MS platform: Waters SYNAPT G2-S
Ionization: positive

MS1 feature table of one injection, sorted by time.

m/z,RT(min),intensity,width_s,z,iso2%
397.145,1.50,8.4e2,14,-,-
439.099,1.50,8.2e2,13,-,-
149.096,1.50,7.8e2,18,-,-
273.093,1.50,7.7e2,18,-,-
229.119,1.50,7.6e2,27,-,-
226.180,1.50,7.4e2,7,-,-
200.091,1.50,7.3e2,6,-,-
150.066,1.50,7.1e2,19,-,-
242.139,1.50,7.0e2,16,-,-
235.107,1.50,6.7e2,4,-,-
140.034,1.50,6.7e2,10,-,-
198.076,1.50,6.6e2,24,-,-
179.070,1.50,6.2e2,15,-,-
133.102,1.50,6.0e2,15,-,-
168.102,1.50,5.9e2,11,-,-
128.082,1.50,5.7e2,16,-,-
134.027,1.50,5.7e2,19,-,-
171.114,1.50,5.6e2,8,-,-
279.134,1.50,5.5e2,16,-,-
170.044,1.50,5.3e2,11,-,-
265.122,1.50,5.2e2,11,-,-
253.143,1.50,5.2e2,8,-,-
302.196,1.50,5.2e2,16,-,-
122.024,1.52,2.6e3,16,-,-
230.138,1.52,2.5e3,15,-,-
257.113,1.52,2.4e3,14,1,-
486.502,1.52,2.3e3,22,-,-
188.073,1.52,1.8e3,11,-,-
287.146,1.52,1.6e3,19,-,-
119.035,1.52,1.5e3,10,-,-
226.143,1.52,1.5e3,20,-,-
210.076,1.52,1.4e3,10,-,-
173.092,1.52,1.3e3,9,-,-
235.133,1.52,8.9e2,23,-,-
249.124,1.52,8.8e2,13,-,-
354.985,1.52,8.5e2,10,-,-
109.076,1.52,8.2e2,8,-,-
190.133,1.52,8.2e2,18,-,-
208.133,1.52,8.0e2,18,-,-
283.111,1.52,8.0e2,10,-,-
124.039,1.52,7.8e2,14,-,-
310.077,1.52,7.5e2,8,-,-
183.113,1.52,7.0e2,18,-,-
189.127,1.52,6.3e2,11,-,-
152.034,1.52,5.9e2,27,-,-
193.121,1.52,5.7e2,16,-,-
364.131,1.52,5.6e2,9,-,-
126.022,1.52,5.5e2,15,-,-
107.085,1.52,5.5e2,7,-,-
124.087,1.52,5.1e2,13,-,-
227.139,1.52,5.1e2,8,-,-
372.237,1.53,2.3e3,22,1,-
132.102,1.53,2.0e3,7,-,-
208.095,1.53,2.0e3,9,-,-
244.117,1.53,2.0e3,10,-,-
190.086,1.53,1.5e3,8,-,-
207.115,1.53,1.4e3,8,-,-
248.127,1.53,1.3e3,7,-,-
156.102,1.53,1.2e3,8,-,-
200.106,1.53,1.1e3,8,-,-
127.086,1.53,8.6e2,10,-,-
238.143,1.53,8.3e2,11,-,-
208.169,1.53,8.2e2,18,-,-
154.061,1.53,7.5e2,17,-,-
194.128,1.53,7.5e2,17,-,-
232.154,1.53,7.3e2,21,-,-
109.101,1.53,6.8e2,13,-,-
251.103,1.53,6.3e2,23,-,-
265.063,1.53,6.3e2,25,-,-
198.126,1.53,5.9e2,5,-,-
262.023,1.53,5.6e2,21,-,-
127.039,1.55,2.7e3,31,1,-
135.091,1.55,1.9e3,4,-,-
248.149,1.55,1.6e3,13,-,-
536.163,1.55,1.1e3,74,-,-
229.155,1.55,7.3e2,10,-,-
143.030,1.55,6.6e2,12,-,-
131.086,1.55,6.3e2,16,-,-
147.045,1.55,6.2e2,8,-,-
195.149,1.55,6.1e2,16,-,-
272.096,1.55,5.9e2,8,-,-
191.106,1.55,5.1e2,9,-,-
611.183,1.57,2.3e3,34,-,-
147.091,1.57,2.2e3,11,-,-
244.118,1.57,1.9e3,15,-,-
143.081,1.57,1.2e3,12,-,-
188.128,1.57,8.6e2,9,-,-
283.106,1.57,8.6e2,15,-,-
191.118,1.57,8.1e2,16,-,-
360.146,1.57,5.8e2,8,-,-
170.117,1.59,2.0e3,7,-,-
388.392,1.59,7.4e2,20,1,-
551.630,1.59,5.2e2,16,-,-
152.107,1.60,1.7e3,28,-,-
137.107,1.60,1.3e3,15,-,-
175.124,1.60,5.7e2,10,-,-
240.268,1.62,1.6e3,25,-,-
167.070,1.62,5.9e2,34,-,-
125.107,1.62,5.4e2,7,-,-
163.123,1.65,2.2e3,12,-,-
761.216,1.65,9.0e2,18,-,-
219.138,1.65,5.5e2,13,-,-
200.164,1.67,9.2e2,15,-,-
106.029,1.67,8.7e2,22,-,-
487.505,1.68,1.1e3,31,-,-
233.092,1.68,1.0e3,31,-,-
246.049,1.68,9.8e2,20,-,-
122.047,1.68,8.7e2,23,-,-
116.070,1.68,6.0e2,19,-,-
688.197,1.68,5.1e2,13,-,-
210.087,1.70,7.1e2,7,-,-
169.133,1.73,2.4e3,6,-,-
184.133,1.73,1.2e3,5,-,-
126.091,1.73,8.1e2,6,-,-
190.107,1.73,6.3e2,27,-,-
228.128,1.73,6.3e2,11,-,-
612.180,1.75,1.5e3,81,-,-
131.068,1.75,5.8e2,25,-,-
136.048,1.77,2.0e3,28,-,-
280.090,1.77,6.9e2,24,-,-
135.055,1.77,5.6e2,20,-,-
283.103,1.77,5.1e2,14,-,-
152.022,1.79,1.2e3,30,-,-
289.046,1.79,1.0e3,31,-,-
119.060,1.79,5.4e2,7,-,-
149.071,1.80,1.1e3,13,-,-
178.134,1.80,1.1e3,8,-,-
180.149,1.80,9.5e2,5,-,-
210.185,1.82,2.0e3,11,1,-
293.029,1.82,9.4e2,25,-,-
224.016,1.82,7.3e2,20,-,-
193.133,1.84,1.7e3,12,-,-
181.133,1.84,1.2e3,15,-,-
159.092,1.84,8.4e2,14,-,-
164.107,1.84,7.6e2,15,-,-
151.075,1.85,7.1e2,5,-,-
309.003,1.89,9.9e2,26,-,-
350.085,1.89,8.1e2,16,-,-
206.045,1.92,2.1e3,29,-,-
121.076,1.92,6.6e2,10,-,-
213.124,1.92,6.2e2,19,-,-
188.073,1.93,2.9e3,7,1,-
154.097,1.93,1.2e3,7,-,-
139.123,1.93,1.2e3,7,-,-
245.095,1.93,8.6e2,10,-,-
154.061,1.93,8.2e2,13,-,-
128.107,1.95,1.3e3,5,-,-
520.338,1.95,7.2e2,8,-,-
297.122,1.95,6.7e2,26,-,-
209.130,1.95,5.3e2,12,-,-
115.062,1.97,1.1e3,28,-,-
124.075,1.99,1.9e3,7,-,-
141.102,1.99,9.5e2,12,-,-
279.130,1.99,7.4e2,9,-,-
255.976,2.00,8.9e2,25,-,-
496.338,2.00,7.2e2,9,-,-
183.112,2.04,2.7e3,16,-,-
121.065,2.04,1.4e3,9,-,-
392.187,2.04,7.1e2,13,-,-
129.102,2.09,2.0e3,4,-,-
167.117,2.09,1.9e3,6,-,-
148.075,2.09,1.3e3,17,-,-
482.358,2.09,1.3e3,6,-,-
128.081,2.09,1.2e3,7,-,-
495.043,2.09,1.1e3,14,1,-
145.133,2.09,8.5e2,7,-,-
127.070,2.09,6.6e2,25,-,-
154.072,2.11,2.3e3,8,-,-
227.139,2.11,2.0e3,8,-,-
134.060,2.11,1.6e3,6,-,-
149.059,2.11,1.5e3,6,-,-
834.243,2.11,1.5e3,4,-,-
169.133,2.11,1.2e3,16,-,-
371.166,2.11,1.1e3,8,-,-
240.002,2.11,1.1e3,24,-,-
106.065,2.11,8.5e2,5,-,-
463.253,2.11,8.4e2,25,-,-
184.108,2.11,7.4e2,7,-,-
242.114,2.11,7.4e2,13,-,-
427.170,2.11,7.3e2,11,-,-
249.068,2.11,7.0e2,12,-,-
300.216,2.12,2.8e3,8,-,-
182.080,2.12,1.4e3,16,-,-
122.060,2.12,1.4e3,11,-,-
226.143,2.12,1.3e3,23,-,-
404.108,2.12,9.7e2,13,-,-
123.091,2.12,9.5e2,9,-,-
281.086,2.12,8.6e2,9,-,-
126.077,2.12,8.4e2,6,-,-
278.136,2.12,8.1e2,9,-,-
226.106,2.12,7.2e2,27,-,-
355.069,2.12,7.0e2,45,-,-
140.070,2.12,6.5e2,8,-,-
286.067,2.12,6.4e2,7,-,-
397.069,2.12,6.1e2,16,-,-
439.098,2.12,5.8e2,16,-,-
209.116,2.12,5.4e2,18,-,-
365.103,2.12,5.3e2,21,-,-
274.127,2.12,5.2e2,11,-,-
336.069,2.14,2.7e3,10,-,-
210.087,2.14,1.7e3,9,-,-
515.207,2.14,1.6e3,3,-,-
248.064,2.14,1.1e3,10,-,-
260.080,2.14,1.0e3,6,-,-
252.120,2.14,1.0e3,18,-,-
224.029,2.14,9.4e2,26,-,-
163.042,2.14,9.2e2,13,-,-
229.118,2.14,9.1e2,13,-,-
279.092,2.14,8.6e2,27,-,-
216.101,2.14,8.6e2,9,-,-
296.063,2.14,8.5e2,6,-,-
256.117,2.14,8.3e2,12,-,-
328.212,2.14,7.5e2,17,-,-
264.037,2.14,7.1e2,11,-,-
411.197,2.14,6.4e2,10,-,-
226.179,2.14,6.3e2,23,-,-
483.181,2.14,6.2e2,5,-,-
295.164,2.14,6.2e2,12,-,-
171.113,2.14,5.9e2,13,-,-
241.144,2.14,5.3e2,5,-,-
256.060,2.14,5.3e2,6,-,-
135.091,2.16,2.4e3,11,-,-
301.212,2.16,2.4e3,12,1,-
255.073,2.16,1.8e3,13,-,-
280.093,2.16,1.7e3,9,-,-
372.236,2.16,1.4e3,19,-,-
309.109,2.16,1.1e3,18,-,-
425.155,2.16,1.1e3,12,-,-
248.089,2.16,1.1e3,11,-,-
202.047,2.16,1.0e3,13,-,-
271.047,2.16,9.0e2,13,-,-
388.135,2.16,6.5e2,10,-,-
302.195,2.16,6.3e2,10,-,-
249.109,2.16,6.2e2,12,-,-
236.090,2.16,6.0e2,18,-,-
188.105,2.16,5.9e2,20,-,-
187.122,2.19,2.6e3,33,-,-
185.128,2.19,1.9e3,6,-,-
242.138,2.19,1.6e3,10,-,-
270.094,2.19,1.6e3,11,-,-
266.136,2.19,1.5e3,17,-,-
320.095,2.19,1.3e3,12,-,-
479.069,2.19,1.3e3,17,-,-
374.252,2.19,1.2e3,22,-,-
409.181,2.19,1.1e3,14,-,-
415.100,2.19,1.0e3,13,-,-
188.091,2.19,9.6e2,17,-,-
309.047,2.19,8.8e2,16,-,-
313.069,2.19,8.6e2,13,-,-
326.072,2.19,8.6e2,13,-,-
281.050,2.19,8.1e2,18,-,-
326.195,2.19,7.8e2,12,-,-
168.065,2.19,7.6e2,9,-,-
293.134,2.19,7.6e2,13,-,-
289.066,2.19,7.4e2,12,-,-
223.143,2.19,7.2e2,17,-,-
323.121,2.19,7.0e2,12,-,-
203.034,2.19,6.9e2,10,-,-
176.107,2.19,6.5e2,17,-,-
210.111,2.19,6.2e2,32,-,-
289.114,2.19,6.2e2,12,-,-
158.060,2.19,5.8e2,24,-,-
168.101,2.19,5.8e2,8,-,-
232.117,2.19,5.2e2,51,-,-
339.095,2.19,5.1e2,11,-,-
313.031,2.20,2.7e3,13,1,-
316.210,2.20,2.5e3,18,-,-
264.120,2.20,2.3e3,10,-,-
167.056,2.20,1.6e3,11,-,-
194.081,2.20,1.5e3,16,-,-
350.122,2.20,1.5e3,35,1,-
437.162,2.20,1.3e3,19,-,-
212.091,2.20,1.3e3,20,-,-
293.073,2.20,1.1e3,15,-,-
205.097,2.20,1.1e3,27,-,-
550.625,2.20,1.1e3,27,-,-
399.126,2.20,1.0e3,15,-,-
272.094,2.20,9.8e2,25,-,-
463.095,2.20,9.0e2,16,-,-
133.075,2.20,9.0e2,9,-,-
248.126,2.20,8.5e2,12,-,-
261.087,2.20,8.4e2,15,-,-
349.024,2.20,7.5e2,13,-,-
165.065,2.20,7.4e2,18,-,-
537.163,2.20,7.2e2,49,-,-
292.152,2.20,6.6e2,17,-,-
226.067,2.20,6.5e2,9,-,-
293.149,2.20,6.3e2,23,-,-
267.080,2.20,6.3e2,15,-,-
251.113,2.20,6.2e2,13,-,-
283.164,2.20,5.8e2,25,-,-
284.111,2.20,5.7e2,7,-,-
308.145,2.20,5.6e2,15,-,-
330.227,2.20,5.3e2,7,-,-
285.112,2.20,5.2e2,17,-,-
445.111,2.20,5.2e2,37,-,-
255.116,2.20,5.1e2,10,-,-
142.097,2.20,5.1e2,12,-,-
270.077,2.22,1.7e3,7,-,-
208.096,2.22,1.6e3,19,-,-
419.131,2.22,1.5e3,18,-,-
151.086,2.22,1.3e3,25,-,-
216.122,2.22,1.3e3,19,-,-
298.200,2.22,1.3e3,10,-,-
298.113,2.22,1.2e3,37,-,-
326.036,2.22,1.1e3,17,-,-
187.107,2.22,1.0e3,14,-,-
239.105,2.22,1.0e3,17,-,-
107.049,2.22,1.0e3,22,-,-
147.055,2.22,1.0e3,16,-,-
209.102,2.22,9.7e2,25,-,-
250.143,2.22,9.5e2,18,-,-
687.192,2.22,9.4e2,7,-,-
149.095,2.22,9.4e2,26,-,-
229.097,2.22,8.3e2,24,-,-
254.078,2.22,7.4e2,14,-,-
134.026,2.22,7.4e2,6,-,-
242.102,2.22,7.2e2,28,-,-
128.027,2.22,7.1e2,15,-,-
164.106,2.22,6.9e2,21,-,-
214.106,2.22,6.6e2,23,-,-
290.120,2.22,6.5e2,17,-,-
240.123,2.22,6.3e2,30,-,-
303.132,2.22,6.1e2,14,-,-
128.106,2.22,6.1e2,4,-,-
210.073,2.22,6.0e2,19,-,-
333.050,2.22,5.9e2,15,-,-
489.102,2.22,5.9e2,37,-,-
211.071,2.22,5.7e2,10,-,-
161.070,2.22,5.5e2,26,-,-
119.085,2.22,5.3e2,33,-,-
170.092,2.24,2.8e3,15,-,-
152.056,2.24,2.6e3,21,-,-
202.106,2.24,2.1e3,13,-,-
215.102,2.24,1.9e3,9,-,-
233.091,2.24,1.8e3,27,-,-
319.125,2.24,1.3e3,16,-,-
133.064,2.24,1.3e3,15,-,-
224.127,2.24,1.3e3,20,-,-
291.083,2.24,1.3e3,16,-,-
246.022,2.24,1.3e3,10,-,-
197.092,2.24,9.7e2,17,-,-
310.146,2.24,9.7e2,18,-,-
613.180,2.24,9.1e2,42,-,-
105.069,2.24,9.1e2,16,-,-
206.117,2.24,8.4e2,44,-,-
272.111,2.24,8.3e2,13,-,-
230.078,2.24,8.2e2,14,-,-
310.175,2.24,8.2e2,17,-,-
283.110,2.24,8.0e2,20,-,-
163.086,2.24,6.4e2,16,-,-
286.050,2.24,6.3e2,7,-,-
202.096,2.24,5.7e2,13,-,-
170.153,2.24,5.5e2,5,-,-
265.153,2.24,5.4e2,42,-,-
131.085,2.24,5.1e2,31,-,-
187.180,2.25,1.6e3,9,-,-
123.043,2.25,1.6e3,21,-,-
130.086,2.25,1.6e3,25,-,-
209.092,2.25,1.6e3,16,-,-
177.102,2.25,1.4e3,10,-,-
174.091,2.25,1.4e3,18,-,-
308.103,2.25,1.3e3,20,-,-
246.132,2.25,1.2e3,20,-,-
259.102,2.25,1.0e3,9,-,-
310.162,2.25,8.4e2,15,-,-
231.112,2.25,7.6e2,34,-,-
267.135,2.25,7.4e2,15,-,-
194.117,2.25,7.3e2,20,-,-
225.123,2.25,7.1e2,40,-,-
190.085,2.25,7.1e2,21,-,-
178.122,2.25,6.9e2,18,-,-
143.117,2.25,6.8e2,7,-,-
289.125,2.25,6.7e2,15,-,-
376.219,2.25,6.6e2,12,-,-
147.044,2.25,6.5e2,18,-,-
230.101,2.25,6.2e2,18,-,-
203.109,2.25,6.2e2,19,-,-
221.092,2.25,6.2e2,19,-,-
317.214,2.25,6.0e2,18,-,-
231.169,2.25,6.0e2,20,-,-
142.122,2.25,6.0e2,14,-,-
217.097,2.25,5.9e2,27,-,-
167.106,2.25,5.1e2,13,-,-
232.154,2.27,2.8e3,6,-,-
122.024,2.27,1.9e3,23,-,-
100.075,2.27,8.9e2,21,-,-
116.107,2.27,8.6e2,7,-,-
250.163,2.27,8.5e2,5,-,-
267.101,2.27,8.5e2,12,-,-
163.058,2.27,6.8e2,18,-,-
213.123,2.27,6.7e2,36,-,-
222.112,2.27,6.4e2,30,-,-
238.091,2.27,6.3e2,19,-,-
223.093,2.27,6.0e2,12,-,-
249.123,2.27,6.0e2,14,-,-
283.107,2.27,5.9e2,7,-,-
133.050,2.27,5.7e2,13,-,-
259.128,2.27,5.6e2,27,-,-
295.151,2.27,5.2e2,5,-,-
